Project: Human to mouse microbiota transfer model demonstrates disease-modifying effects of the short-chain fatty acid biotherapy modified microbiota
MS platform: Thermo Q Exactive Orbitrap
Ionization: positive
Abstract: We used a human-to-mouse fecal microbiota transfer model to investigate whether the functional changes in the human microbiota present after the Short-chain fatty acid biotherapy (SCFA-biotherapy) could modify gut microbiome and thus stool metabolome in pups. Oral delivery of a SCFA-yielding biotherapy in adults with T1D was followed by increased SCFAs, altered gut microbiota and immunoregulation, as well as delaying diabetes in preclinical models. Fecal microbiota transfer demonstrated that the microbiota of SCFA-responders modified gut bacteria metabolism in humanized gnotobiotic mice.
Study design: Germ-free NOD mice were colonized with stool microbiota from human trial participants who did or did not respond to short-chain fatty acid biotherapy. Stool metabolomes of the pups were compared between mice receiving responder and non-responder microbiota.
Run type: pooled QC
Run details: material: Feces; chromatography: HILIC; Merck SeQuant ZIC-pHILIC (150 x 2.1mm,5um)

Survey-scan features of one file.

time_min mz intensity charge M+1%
7.68 368.230 7.1e6 - -
7.68 256.640 6.9e6 - -
7.68 419.214 5.7e6 - -
7.68 393.224 5.6e6 - -
7.68 288.156 5.4e6 - -
7.68 489.272 4.9e6 1 24
7.68 456.247 4.6e6 - -
7.68 192.070 4.2e6 - -
7.68 500.272 4.0e6 1 38
7.68 130.087 3.8e6 - -
7.68 636.337 3.8e6 1 25
7.68 170.118 3.8e6 - -
7.68 336.179 3.3e6 2 47
7.68 97.040 3.2e6 - -
7.68 265.645 3.1e6 - -
7.68 188.129 3.0e6 - -
7.68 167.093 2.9e6 - -
7.68 223.108 2.8e6 - -
7.68 217.108 2.8e6 - -
7.68 396.225 2.8e6 - -
7.68 426.322 2.7e6 - -
7.68 217.155 2.7e6 - -
7.68 274.177 2.6e6 - -
7.68 258.098 2.6e6 - -
7.68 215.140 2.6e6 - -
7.68 161.092 2.5e6 - -
7.68 144.066 2.5e6 - -
7.68 520.241 2.5e6 - -
7.68 411.236 2.3e6 - -
7.68 233.150 2.3e6 - -
7.68 413.289 2.2e6 2 78
7.68 235.118 2.2e6 - -
7.68 146.060 2.1e6 - -
7.68 315.134 2.1e6 - -
7.68 263.140 2.1e6 - -
7.68 361.141 2.1e6 - -
7.68 527.252 2.0e6 - -
7.68 452.322 2.0e6 - -
7.68 228.124 2.0e6 - -
7.68 255.117 1.9e6 - -
